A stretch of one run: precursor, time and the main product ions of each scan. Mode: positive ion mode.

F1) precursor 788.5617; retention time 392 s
146.9792 (15), 154.8189 (18), 166.0814 (12), 184.0724 (100), 185.0733 (17), 253.0515 (14), 261.9688 (13), 286.0164 (12), 357.2359 (11), 409.7887 (18), 424.3993 (15), 427.1613 (14), 427.2230 (14), 449.2262 (13), 472.2919 (15), 504.1184 (12), 517.4101 (13), 583.5012 (20), 584.4985 (12), 585.5143 (12), 605.4810 (12), 606.4908 (13), 607.4897 (12), 616.9286 (15), 634.3956 (15), 641.5293 (17), 645.4597 (14), 648.6015 (11), 655.4731 (12), 659.2008 (16), 684.6483 (15), 705.4992 (12), 729.4791 (78), 730.4869 (41), 731.4991 (33), 788.5578 (54)

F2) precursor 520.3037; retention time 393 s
104.1111 (11), 120.9664 (29), 145.0994 (10), 157.0715 (9), 184.0744 (28), 208.0055 (8), 233.9973 (12), 236.1551 (12), 245.0722 (8), 245.1376 (11), 258.1049 (8), 299.2333 (9), 306.1088 (11), 331.2060 (9), 353.1757 (8), 353.2974 (8), 394.2912 (8), 401.7830 (9), 409.3011 (9), 415.2527 (14), 419.3615 (11), 433.1422 (10), 433.2677 (100), 433.3781 (11), 434.2706 (16), 435.2711 (12), 435.3098 (14), 459.2849 (28), 460.2189 (12), 467.2672 (8), 480.4786 (11), 503.1982 (9), 517.3040 (11), 518.2829 (8), 518.3455 (8), 520.3078 (24)

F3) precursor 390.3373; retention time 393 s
88.0822 (8), 114.0690 (6), 120.0486 (6), 129.0910 (7), 130.0894 (8), 132.1003 (8), 149.0205 (11), 156.0585 (6), 157.0964 (7), 161.0397 (8), 163.9401 (7), 170.1920 (7), 172.9509 (8), 192.9536 (7), 199.0516 (6), 205.0907 (6), 240.2605 (7), 243.8532 (6), 254.0963 (6), 256.2613 (100), 257.2646 (21), 268.2118 (9), 273.1070 (6), 283.2610 (6), 288.2471 (6), 292.9123 (6), 296.1620 (6), 311.3123 (6), 312.8724 (8), 326.3411 (7), 330.1426 (6), 331.2241 (6), 338.3048 (7), 370.3676 (7), 370.7055 (7), 388.3761 (9)

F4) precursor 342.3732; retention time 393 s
108.0890 (13), 121.0554 (12), 142.0774 (12), 163.1084 (12), 174.1860 (21), 175.1970 (12), 191.0355 (13), 191.9906 (14), 192.9564 (13), 195.1202 (12), 196.9554 (14), 202.2097 (13), 212.2358 (22), 228.2432 (12), 230.2477 (20), 231.2519 (11), 237.0833 (12), 246.9890 (12), 255.0293 (11), 255.0610 (12), 259.1400 (11), 261.9040 (12), 263.0738 (12), 268.3291 (11), 273.1300 (16), 275.0596 (10), 284.2863 (12), 286.3066 (35), 287.3226 (26), 298.3738 (10), 316.9951 (12), 317.7781 (11), 319.2442 (12), 324.3570 (11), 326.3373 (11), 342.3719 (100)

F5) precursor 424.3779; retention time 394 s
99.0810 (17), 107.0884 (13), 124.9975 (12), 127.0337 (12), 137.1307 (12), 141.0335 (14), 162.0103 (12), 183.9656 (15), 202.0089 (18), 210.9714 (13), 220.1018 (13), 220.9317 (14), 222.1040 (13), 227.0638 (14), 241.1461 (13), 241.2326 (12), 263.1576 (17), 264.2461 (16), 281.8501 (16), 283.0936 (14), 283.1806 (13), 288.1592 (15), 294.3335 (14), 299.1266 (16), 315.1916 (15), 328.0174 (14), 336.2820 (15), 353.0934 (14), 356.2398 (16), 359.1966 (12), 363.2982 (17), 386.8699 (13), 415.8538 (15), 421.2739 (12), 422.3605 (21), 424.3722 (100)

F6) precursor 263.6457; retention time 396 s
67.0999 (39), 90.0493 (28), 102.9711 (31), 116.1066 (27), 118.9159 (25), 123.0108 (44), 127.0068 (11), 130.0872 (31), 132.1048 (32), 136.9282 (100), 154.9471 (35), 154.9560 (45), 164.0598 (15), 172.9509 (18), 174.9393 (27), 180.9533 (34), 190.9667 (26), 194.9670 (21), 196.1940 (17), 198.9730 (24), 200.2038 (32), 207.1752 (18), 210.9667 (39), 221.1505 (40), 223.9808 (23), 226.9199 (30), 228.2281 (34), 239.9369 (37), 241.1183 (18), 246.9252 (60), 248.9326 (26), 256.2631 (31), 256.3013 (35), 257.2639 (29), 258.0396 (31), 261.1417 (16)

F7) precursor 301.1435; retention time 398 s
80.9026 (19), 94.9421 (23), 107.0844 (17), 118.9229 (18), 118.9986 (40), 119.0875 (25), 121.0121 (47), 122.0128 (25), 122.9912 (25), 128.0402 (18), 129.0731 (20), 131.0783 (21), 136.9278 (36), 136.9563 (17), 137.0104 (100), 143.0869 (23), 146.9696 (16), 153.0004 (22), 154.0033 (19), 155.0145 (21), 167.9939 (28), 171.0128 (15), 172.9512 (20), 172.9721 (20), 184.0792 (18), 194.9062 (16), 202.1393 (22), 203.0906 (17), 210.9712 (20), 221.0998 (26), 223.1311 (28), 240.2640 (17), 249.1465 (20), 250.8920 (22), 252.1853 (25), 284.2968 (35)

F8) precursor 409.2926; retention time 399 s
104.1067 (41), 107.0844 (34), 121.0993 (34), 124.9977 (34), 136.0570 (35), 154.9427 (36), 169.1767 (41), 183.0390 (35), 184.0726 (74), 199.1502 (41), 250.1239 (32), 252.1381 (36), 261.1421 (38), 267.1514 (40), 275.1788 (36), 292.1882 (32), 303.0096 (46), 303.1100 (38), 311.0952 (44), 311.1233 (40), 311.1830 (32), 311.2321 (33), 321.3983 (48), 322.1011 (33), 338.9138 (34), 341.1793 (84), 349.2475 (40), 357.2623 (37), 360.8086 (33), 371.1616 (57), 375.2138 (41), 378.2833 (60), 381.3120 (34), 396.2895 (37), 407.2530 (35), 409.2896 (100)

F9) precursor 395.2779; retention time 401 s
119.0854 (52), 184.0753 (59), 199.1489 (50), 202.0093 (54), 212.2419 (61), 236.1384 (66), 253.1908 (62), 254.1475 (67), 254.9725 (66), 270.1572 (74), 285.1593 (60), 291.0843 (52), 299.0378 (52), 301.1383 (86), 303.6748 (59), 308.1240 (56), 313.1791 (56), 325.1927 (54), 326.2924 (55), 338.3319 (55), 353.1688 (56), 354.3210 (49), 354.8915 (60), 359.8934 (69), 360.2498 (54), 366.3533 (50), 372.0592 (61), 373.2494 (54), 377.1444 (49), 377.3414 (69), 378.2693 (75), 388.2625 (54), 392.2015 (55), 393.2499 (55), 393.2815 (90), 395.2747 (100)

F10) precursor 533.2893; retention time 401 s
99.1327 (19), 104.1069 (22), 105.1053 (19), 109.0653 (18), 119.0854 (22), 123.1147 (19), 154.9501 (18), 160.0571 (25), 161.9651 (21), 168.1048 (20), 171.0130 (20), 177.9939 (21), 179.9736 (21), 184.0726 (100), 195.0034 (38), 196.0018 (19), 261.1516 (18), 269.0501 (25), 271.0373 (18), 310.0928 (21), 339.3019 (29), 341.2004 (24), 342.8836 (21), 353.3034 (21), 367.3286 (21), 385.2683 (23), 400.7876 (20), 402.8648 (21), 447.2105 (42), 465.2255 (21), 471.2953 (24), 473.2700 (18), 490.2538 (24), 531.3479 (18), 531.3664 (26), 533.2820 (45)

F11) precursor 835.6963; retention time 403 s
104.1046 (8), 109.0964 (6), 124.9977 (8), 175.1080 (9), 184.0732 (100), 185.0745 (30), 264.0428 (8), 332.2424 (7), 336.1293 (7), 350.1437 (7), 369.1987 (7), 424.3624 (7), 443.2181 (7), 449.0745 (6), 453.3204 (10), 496.2716 (6), 522.2714 (9), 534.2070 (6), 544.5215 (11), 593.2546 (7), 605.2612 (6), 625.3456 (7), 635.1774 (8), 653.5411 (9), 656.6143 (8), 695.4582 (7), 697.1954 (7), 705.0108 (6), 714.7668 (8), 787.4347 (8), 787.4905 (7), 790.5969 (8), 832.4884 (9), 833.1255 (7), 833.4987 (11), 835.6928 (21)

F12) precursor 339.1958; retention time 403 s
67.9237 (39), 95.0816 (30), 135.0820 (33), 136.9294 (36), 152.8675 (39), 154.0329 (39), 155.0615 (36), 156.1706 (39), 157.0991 (39), 161.9119 (34), 165.1573 (35), 170.9690 (29), 172.9486 (33), 174.1828 (82), 192.9622 (39), 202.2128 (41), 208.9773 (36), 212.2331 (49), 224.9113 (31), 228.9733 (31), 229.9655 (30), 230.2474 (100), 239.1277 (33), 257.1367 (40), 258.2719 (34), 264.2723 (40), 266.9563 (40), 275.1425 (32), 284.9242 (38), 286.3116 (58), 296.3130 (38), 309.8160 (29), 310.3134 (30), 315.6830 (36), 324.3670 (39), 329.6662 (33)

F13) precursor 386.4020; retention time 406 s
102.0951 (17), 118.9247 (39), 119.0158 (17), 124.1141 (17), 156.1716 (15), 157.1762 (18), 161.9598 (14), 210.9653 (15), 212.2404 (19), 218.2106 (17), 219.0850 (18), 222.0774 (18), 223.0625 (14), 230.9284 (16), 241.9376 (15), 243.0867 (21), 264.2644 (15), 270.2810 (17), 275.2725 (16), 278.9925 (17), 280.2930 (17), 285.2597 (15), 294.1801 (17), 295.1941 (16), 307.9002 (17), 308.1131 (16), 312.3450 (18), 324.3249 (27), 324.3593 (51), 325.2030 (15), 325.3660 (40), 338.2963 (17), 341.1784 (22), 343.1804 (15), 379.1938 (18), 386.3968 (100)

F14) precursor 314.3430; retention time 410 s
98.9740 (20), 111.0409 (21), 111.0786 (20), 112.9902 (25), 118.9245 (18), 123.0769 (19), 136.9293 (19), 136.9469 (26), 142.0725 (14), 162.9558 (24), 177.0871 (28), 183.1139 (16), 186.9394 (23), 187.1461 (14), 193.0501 (17), 199.1468 (21), 199.9897 (20), 210.9683 (25), 211.1503 (20), 215.0350 (15), 216.9233 (19), 221.0823 (23), 229.0700 (17), 232.1023 (19), 238.1715 (16), 242.9282 (16), 250.1389 (20), 255.1274 (25), 258.8996 (16), 260.9518 (18), 268.0845 (19), 293.1060 (19), 294.9102 (49), 296.3352 (22), 312.2918 (18), 314.3409 (100)

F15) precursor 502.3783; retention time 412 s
102.0910 (7), 103.0619 (6), 108.9757 (5), 135.1141 (6), 137.0980 (6), 139.0354 (5), 177.9988 (5), 200.1983 (100), 201.2002 (19), 228.2280 (7), 243.1329 (6), 273.2645 (5), 274.9703 (6), 283.2607 (5), 285.1720 (8), 289.0206 (5), 293.1708 (5), 296.2952 (6), 367.7432 (7), 373.1370 (6), 389.2400 (7), 394.7807 (7), 401.2088 (8), 406.6933 (6), 425.2387 (5), 433.1914 (7), 446.2581 (5), 458.2536 (5), 460.2313 (5), 466.9590 (5), 468.2881 (5), 484.3881 (5), 485.3253 (6), 499.3408 (6), 500.3997 (5), 502.3733 (32)

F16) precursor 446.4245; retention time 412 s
126.0023 (27), 132.1033 (26), 155.0860 (25), 166.0759 (24), 173.0764 (26), 177.9298 (24), 179.1869 (23), 184.0722 (25), 210.1083 (27), 228.0537 (28), 255.0449 (25), 256.2629 (23), 258.0427 (23), 258.9060 (24), 269.9702 (26), 279.8433 (25), 284.2972 (67), 291.1311 (26), 301.2388 (31), 305.2427 (27), 309.2625 (28), 314.0095 (25), 341.1789 (25), 356.0857 (26), 359.1813 (23), 366.2877 (23), 366.7370 (27), 384.3849 (100), 384.4323 (32), 384.8497 (27), 385.3858 (31), 391.8460 (26), 401.1729 (23), 415.7845 (33), 444.3247 (28), 444.3853 (47)

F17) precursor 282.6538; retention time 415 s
104.1086 (32), 107.0823 (24), 112.0157 (42), 131.0713 (25), 131.9769 (25), 132.0112 (43), 136.9355 (35), 150.0232 (25), 159.1171 (45), 166.0889 (32), 170.9168 (37), 173.1289 (27), 184.9733 (27), 204.9141 (39), 221.9826 (26), 223.1012 (50), 228.9740 (25), 230.1095 (45), 230.1332 (33), 231.1169 (71), 234.8927 (22), 236.0952 (32), 237.1232 (30), 238.1074 (37), 243.8719 (37), 244.1329 (50), 247.1254 (27), 247.2348 (24), 247.9797 (29), 248.1207 (22), 251.1280 (36), 252.1183 (37), 258.0781 (34), 258.1249 (100)

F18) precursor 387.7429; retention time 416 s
113.0962 (31), 135.1121 (39), 169.1017 (26), 184.0737 (56), 194.1271 (30), 195.1177 (34), 224.0710 (32), 227.1781 (25), 248.1367 (28), 250.2466 (29), 261.1518 (25), 268.2741 (31), 277.8445 (29), 279.1656 (26), 285.1739 (55), 293.1682 (26), 293.6894 (29), 294.1873 (28), 299.1512 (39), 302.0859 (36), 303.1870 (48), 329.1140 (29), 336.2060 (32), 341.1758 (37), 342.1891 (34), 345.2669 (28), 354.3060 (25), 356.3153 (49), 361.2659 (36), 365.2561 (42), 371.2500 (27), 377.1057 (30), 382.9489 (25), 385.1740 (100), 385.2922 (39), 386.1790 (38)

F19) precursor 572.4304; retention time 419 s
104.1066 (64), 104.1208 (23), 119.0831 (27), 128.9555 (36), 145.9945 (31), 161.1281 (27), 185.0734 (23), 190.0692 (26), 233.9457 (25), 246.1041 (24), 256.2625 (85), 257.2643 (100), 264.2624 (25), 275.2742 (30), 300.2927 (31), 304.1460 (27), 312.1974 (28), 334.2319 (28), 334.3264 (31), 342.1764 (25), 343.2553 (26), 346.1097 (31), 367.3234 (33), 377.3256 (25), 392.1656 (35), 395.2834 (27), 413.2583 (25), 457.5222 (28), 457.8584 (38), 462.8128 (23), 472.3131 (32), 497.8587 (28), 522.3301 (32), 549.9743 (31), 570.3823 (23), 570.4374 (30)

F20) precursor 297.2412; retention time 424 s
96.9938 (15), 104.1067 (68), 104.9506 (34), 106.0149 (53), 118.9178 (87), 121.0753 (57), 127.0340 (79), 137.0472 (96), 150.0625 (81), 154.9463 (92), 158.9243 (23), 167.0852 (32), 170.9275 (89), 176.9394 (32), 178.9905 (89), 180.9520 (53), 183.0230 (77), 184.0685 (68), 186.9155 (91), 189.0343 (74), 193.9887 (55), 208.0010 (53), 209.8899 (77), 219.1885 (28), 231.0558 (49), 239.9991 (25), 247.0852 (81), 273.1010 (62), 281.2967 (21), 290.1486 (70), 290.8673 (100)

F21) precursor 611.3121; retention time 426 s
125.1268 (29), 134.9896 (27), 135.0752 (35), 163.0020 (23), 184.0724 (28), 221.9977 (26), 223.0926 (35), 231.1192 (25), 245.9203 (26), 281.0998 (22), 310.9234 (25), 320.1516 (27), 335.0582 (23), 355.3156 (38), 357.1721 (29), 358.1049 (34), 359.1898 (37), 366.1554 (26), 370.4190 (27), 371.2195 (26), 373.2149 (22), 391.2607 (31), 410.3084 (26), 427.1204 (39), 456.3833 (22), 472.3223 (26), 475.2706 (22), 490.3654 (25), 517.3651 (30), 532.4847 (25), 554.2372 (24), 561.9336 (23), 565.1537 (24), 595.4611 (24), 609.2661 (52), 611.3069 (100)

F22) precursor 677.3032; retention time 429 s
109.8914 (12), 115.0739 (13), 131.0054 (11), 135.0011 (12), 152.0448 (10), 159.0520 (12), 168.0789 (12), 183.9550 (16), 184.0723 (100), 203.1103 (11), 228.2344 (12), 231.1221 (11), 297.1317 (10), 335.1490 (9), 342.1655 (9), 376.3025 (10), 391.2997 (12), 393.2338 (12), 395.2716 (12), 404.2830 (19), 426.8447 (11), 476.3549 (10), 492.8258 (11), 495.2484 (11), 495.4166 (10), 534.4896 (18), 553.2678 (11), 556.1113 (10), 560.3641 (11), 574.7640 (10), 587.3491 (10), 605.2414 (10), 607.2444 (10), 622.2555 (11), 673.4270 (11), 677.2961 (57)

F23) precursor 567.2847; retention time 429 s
184.0683 (23), 185.0708 (30), 197.9841 (24), 201.1563 (22), 210.1346 (26), 257.0632 (27), 270.2747 (20), 271.2762 (25), 282.2780 (31), 290.2262 (23), 293.1543 (22), 302.8675 (22), 335.2801 (28), 336.2130 (33), 342.7544 (29), 343.1854 (22), 374.8417 (21), 391.8546 (26), 392.2784 (22), 395.7582 (36), 399.1882 (22), 434.8123 (23), 446.8138 (26), 474.2431 (22), 496.2758 (22), 497.3147 (28), 537.2728 (23), 547.2399 (35), 547.2840 (23), 552.5289 (26), 564.2114 (32), 564.2433 (37), 565.2478 (35), 565.3267 (29), 565.3585 (36), 567.2846 (100)

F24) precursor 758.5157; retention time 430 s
90.9747 (11), 113.1406 (10), 139.1506 (12), 164.0130 (27), 182.0207 (10), 184.0746 (100), 185.0760 (27), 185.0979 (11), 187.0785 (11), 189.1189 (13), 204.0951 (16), 239.2753 (11), 353.2882 (10), 383.1667 (13), 390.2145 (11), 391.3194 (15), 407.1957 (11), 447.0072 (13), 449.2556 (12), 458.3013 (11), 460.2450 (14), 462.2229 (11), 496.4620 (12), 498.3206 (11), 523.3400 (12), 524.4645 (15), 545.5058 (12), 575.5320 (15), 576.5446 (11), 577.2415 (11), 577.5522 (20), 578.5687 (13), 617.4825 (15), 715.4702 (29), 755.5656 (20), 758.5100 (31)

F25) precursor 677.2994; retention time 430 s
71.8927 (13), 184.0730 (100), 185.0703 (25), 188.0974 (14), 193.0975 (14), 213.1265 (16), 227.1630 (15), 239.0753 (14), 244.1051 (11), 263.1741 (16), 265.2496 (15), 288.1967 (11), 301.0669 (11), 311.2483 (20), 313.1588 (27), 314.2780 (12), 325.2284 (12), 333.1638 (11), 351.0450 (12), 375.1229 (16), 395.7622 (12), 411.2756 (11), 419.2846 (15), 433.2502 (11), 507.3074 (11), 567.8043 (11), 578.8195 (11), 592.8766 (11), 596.4124 (12), 598.4737 (12), 606.2328 (13), 607.1072 (14), 607.2471 (11), 608.3232 (12), 617.4028 (15), 677.3059 (45)

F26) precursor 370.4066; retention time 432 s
101.0308 (9), 106.0721 (7), 124.1186 (10), 132.0341 (9), 157.0990 (7), 172.1803 (7), 174.1748 (6), 200.1956 (8), 202.2164 (15), 203.2168 (9), 205.0538 (7), 214.1323 (7), 215.0268 (9), 230.2473 (26), 231.2441 (17), 239.1184 (8), 250.2590 (11), 258.2701 (8), 283.2780 (6), 302.8018 (7), 303.0683 (8), 303.1757 (11), 310.1731 (7), 311.1898 (7), 312.9184 (12), 314.8777 (8), 317.1831 (9), 326.1365 (7), 326.3664 (6), 331.2136 (8), 341.1765 (8), 352.3903 (8), 353.3891 (8), 354.3545 (7), 368.4270 (7), 370.4042 (100)

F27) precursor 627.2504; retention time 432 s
123.1191 (51), 138.1249 (53), 184.0738 (50), 203.1415 (48), 234.0127 (51), 240.0296 (50), 240.9303 (54), 247.8421 (48), 261.0359 (59), 266.2807 (52), 288.1190 (56), 298.9241 (64), 325.1244 (73), 333.0585 (49), 347.1949 (52), 348.2556 (51), 349.2585 (49), 366.1970 (48), 369.3314 (100), 378.2767 (47), 391.3390 (48), 429.2602 (60), 430.8235 (49), 460.7614 (46), 465.0664 (46), 465.1951 (56), 473.3426 (49), 505.2174 (47), 523.2717 (47), 538.2441 (62), 539.2294 (48), 540.2329 (48), 547.2632 (60), 583.2495 (50), 624.4040 (78), 627.2476 (88)

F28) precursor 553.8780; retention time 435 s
119.0855 (28), 122.1018 (27), 170.9718 (24), 188.9825 (28), 235.1281 (26), 243.1308 (27), 256.2585 (68), 274.9318 (27), 284.2997 (47), 285.3310 (33), 295.0514 (26), 336.0168 (24), 341.1751 (36), 347.2071 (28), 365.1670 (23), 367.3138 (26), 402.7623 (100), 403.2708 (63), 403.7658 (52), 404.2740 (23), 407.2406 (28), 420.9079 (23), 427.2607 (27), 431.8322 (24), 446.1338 (31), 453.7574 (26), 457.1830 (23), 464.3375 (42), 494.3911 (23), 495.3727 (23), 539.4762 (27), 550.4540 (36), 551.2624 (86), 551.4451 (90), 552.2661 (60), 552.3008 (40)

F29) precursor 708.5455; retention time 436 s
70.9684 (7), 83.0529 (6), 104.1068 (5), 115.0851 (5), 162.0792 (6), 177.1646 (6), 180.0848 (8), 184.0712 (100), 185.0793 (7), 201.0722 (5), 222.1018 (6), 223.0988 (5), 226.9476 (9), 279.8378 (5), 285.1933 (5), 289.1706 (5), 293.3185 (7), 296.1218 (5), 327.2444 (5), 337.2430 (5), 361.2779 (9), 392.3990 (5), 394.3557 (5), 403.2767 (5), 403.8001 (6), 419.3384 (6), 460.8435 (6), 515.1649 (6), 533.3257 (5), 547.3993 (5), 547.4412 (5), 565.5376 (5), 625.4313 (5), 705.4741 (5), 705.8732 (6), 708.5475 (22)

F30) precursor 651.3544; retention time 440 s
62.0253 (24), 114.1093 (38), 125.0019 (34), 127.0517 (24), 159.0895 (31), 176.9946 (23), 184.0732 (43), 185.0733 (30), 210.0248 (24), 211.1065 (25), 235.1273 (28), 255.1499 (42), 265.0118 (28), 265.0234 (25), 309.1647 (33), 337.3222 (28), 341.1830 (23), 347.1912 (29), 353.1457 (27), 363.2792 (23), 381.2414 (30), 391.2834 (31), 424.2633 (29), 465.3532 (24), 471.2783 (50), 491.4176 (29), 492.8163 (24), 516.2653 (25), 523.4257 (33), 547.2532 (27), 567.2823 (23), 577.3650 (28), 590.1475 (26), 607.2560 (28), 623.3914 (28), 651.3560 (100)

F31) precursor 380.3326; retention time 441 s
107.0864 (21), 118.0624 (24), 119.0851 (21), 123.9988 (25), 125.0597 (20), 131.0849 (25), 135.0818 (26), 143.0867 (21), 146.1073 (35), 147.1429 (28), 157.0988 (24), 161.1333 (19), 167.1025 (26), 172.1101 (20), 173.0934 (37), 174.1261 (42), 177.1322 (20), 181.9881 (24), 194.1193 (19), 196.1578 (20), 211.1447 (20), 215.0294 (20), 219.1084 (22), 269.2238 (23), 273.1529 (20), 279.1983 (20), 295.1768 (25), 303.2064 (20), 306.2201 (24), 309.1682 (20), 312.1796 (26), 312.2288 (21), 354.8858 (20), 363.3399 (21), 365.2912 (20), 380.3329 (100)

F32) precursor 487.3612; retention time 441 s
93.0675 (9), 109.9955 (9), 137.0562 (14), 149.0527 (9), 165.0446 (14), 171.0519 (12), 184.2030 (11), 215.1781 (10), 218.8788 (12), 223.0743 (10), 235.1304 (9), 245.2216 (10), 254.8640 (10), 255.2420 (11), 256.2593 (31), 256.2949 (11), 257.2692 (22), 271.1448 (16), 290.9378 (9), 300.9146 (9), 312.9004 (12), 315.0926 (11), 325.3176 (11), 338.3458 (10), 365.8654 (11), 368.2089 (9), 374.8373 (13), 392.9494 (10), 398.1393 (10), 402.2335 (12), 418.2298 (11), 435.4715 (15), 443.2844 (12), 445.2337 (11), 471.2844 (11), 487.3592 (100)

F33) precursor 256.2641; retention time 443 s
95.0854 (96), 116.1054 (64), 123.1168 (80), 130.1236 (98), 133.1035 (80), 142.0111 (64), 144.9941 (84), 145.1450 (100), 150.0525 (75), 164.9196 (31), 172.1646 (64), 172.9510 (82), 175.1473 (56), 177.1615 (75), 181.0504 (75), 188.0045 (69), 200.0885 (85), 228.0330 (67), 229.0674 (69), 231.0434 (60), 232.9671 (84), 234.8684 (51), 236.2054 (25), 236.9549 (87), 237.9387 (55), 239.9771 (44)

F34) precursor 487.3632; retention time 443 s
91.0524 (39), 105.0707 (23), 155.0094 (25), 174.0068 (26), 175.0499 (28), 180.9540 (30), 184.0682 (30), 185.1546 (30), 197.0420 (28), 206.1089 (31), 220.9969 (34), 225.0752 (28), 230.0015 (24), 240.2761 (40), 243.1333 (27), 245.2188 (23), 256.2634 (46), 260.1432 (34), 263.9974 (30), 275.1950 (27), 285.3169 (26), 308.2005 (35), 312.8690 (27), 313.2034 (23), 314.1404 (27), 326.2836 (30), 331.2496 (24), 343.1705 (30), 359.1856 (24), 412.8419 (28), 419.3048 (28), 424.2309 (28), 427.2720 (31), 445.3307 (24), 482.3336 (26), 487.3572 (100)

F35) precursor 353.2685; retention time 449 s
109.0984 (36), 111.1124 (39), 112.0274 (54), 113.0348 (51), 113.0792 (42), 116.0210 (54), 123.1190 (45), 127.0921 (57), 131.0020 (56), 132.0098 (53), 134.9941 (54), 149.0114 (41), 167.0284 (41), 176.9392 (36), 182.9313 (45), 190.9449 (46), 205.1278 (53), 216.0662 (37), 223.0491 (40), 224.8366 (40), 241.1081 (60), 244.0863 (42), 266.7277 (37), 277.1296 (51), 285.1712 (53), 293.1781 (39), 296.1920 (42), 303.1857 (52), 303.2760 (43), 304.1802 (45), 313.1991 (100), 314.2039 (63), 321.1912 (45), 331.2176 (67), 332.2353 (55), 349.2212 (44)

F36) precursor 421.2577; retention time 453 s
104.1086 (34), 117.0603 (34), 121.1014 (39), 123.1124 (38), 126.0226 (34), 130.9986 (100), 131.0859 (34), 137.0214 (35), 143.0654 (34), 153.0569 (41), 157.1140 (35), 169.0576 (36), 171.1328 (41), 173.1316 (38), 174.9421 (34), 179.8828 (34), 184.0719 (53), 185.1330 (40), 189.1271 (48), 214.9101 (34), 254.1504 (46), 257.1844 (33), 283.1624 (34), 295.1909 (36), 303.2796 (41), 310.1310 (33), 310.2046 (45), 313.1992 (35), 340.6991 (44), 343.1913 (36), 345.1040 (36), 359.1970 (40), 361.2166 (37), 367.1889 (75), 370.2204 (36), 418.3837 (34)

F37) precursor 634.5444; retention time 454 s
124.9909 (4), 130.0805 (4), 154.0526 (5), 184.0672 (3), 197.2124 (4), 205.1592 (4), 209.1238 (4), 210.2240 (4), 211.1449 (3), 217.0556 (4), 227.0190 (4), 252.7698 (3), 254.8643 (3), 259.1842 (3), 275.1911 (4), 290.9517 (4), 301.1945 (4), 304.2589 (36), 305.2587 (10), 325.1721 (3), 326.1436 (4), 335.3310 (4), 343.1890 (4), 344.1883 (3), 349.1655 (3), 353.2654 (100), 354.2686 (19), 355.2723 (5), 381.3078 (4), 522.2802 (3), 543.3198 (3), 620.3714 (3)

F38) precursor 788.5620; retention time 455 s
104.1186 (3), 141.1589 (3), 146.9809 (6), 166.0630 (4), 180.9404 (3), 184.0724 (100), 185.0775 (9), 241.1553 (3), 244.1046 (3), 357.2502 (4), 379.3522 (4), 410.8795 (3), 419.2309 (3), 422.4461 (4), 449.7313 (3), 460.3786 (5), 461.2719 (3), 479.3584 (3), 533.2731 (3), 555.2664 (3), 567.8174 (4), 583.5057 (6), 603.4362 (3), 605.4885 (7), 605.5634 (3), 670.4355 (3), 729.4827 (29), 729.5883 (3), 730.4880 (21), 731.4991 (11), 733.4907 (3), 786.5985 (6), 788.5554 (30)

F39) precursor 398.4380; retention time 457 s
95.0833 (7), 116.0594 (7), 124.9996 (6), 135.0378 (6), 136.9310 (7), 145.0944 (7), 147.1235 (8), 153.0527 (7), 161.0244 (7), 161.0925 (7), 163.1057 (7), 174.1849 (7), 179.9705 (6), 199.0486 (7), 219.1171 (7), 230.2498 (13), 231.1370 (7), 233.1611 (6), 235.0844 (6), 250.1767 (7), 252.1910 (7), 256.2597 (7), 258.2855 (8), 285.1989 (6), 297.1345 (6), 331.2108 (12), 336.1613 (7), 337.2869 (7), 341.1823 (7), 361.2007 (9), 364.3602 (7), 367.1903 (6), 379.2863 (7), 381.4275 (6), 396.2284 (6), 398.4324 (100)

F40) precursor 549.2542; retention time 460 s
104.1064 (12), 107.0883 (12), 150.0990 (11), 167.0847 (14), 184.0727 (20), 223.0385 (12), 305.8233 (12), 306.7178 (12), 311.1911 (20), 341.1796 (12), 345.0554 (12), 353.2614 (15), 358.2132 (12), 369.7637 (15), 371.2721 (12), 383.2282 (11), 387.1670 (18), 387.2766 (13), 388.7575 (12), 397.2070 (13), 415.1886 (12), 421.1838 (13), 421.2369 (12), 424.2303 (12), 446.1573 (13), 449.2168 (16), 471.9148 (11), 476.2178 (22), 477.1531 (12), 503.2379 (18), 504.2493 (12), 521.2507 (24), 533.2532 (12), 537.9913 (11), 547.3387 (20), 549.2479 (100)

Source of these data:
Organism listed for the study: Bryozoan and Tunicates
Mass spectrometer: maXis
Study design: Extracts of bryozoan and tunicate invertebrates from a reef were profiled by UPLC-MS/MS for molecular networking.
Preparation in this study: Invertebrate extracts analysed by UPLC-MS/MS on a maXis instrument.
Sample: method: UPLC-MS/MS, maXis; material: invertebrate extract (bryozoan or tunicate)
Project: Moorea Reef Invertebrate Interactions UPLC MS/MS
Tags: SILAC, Yeast
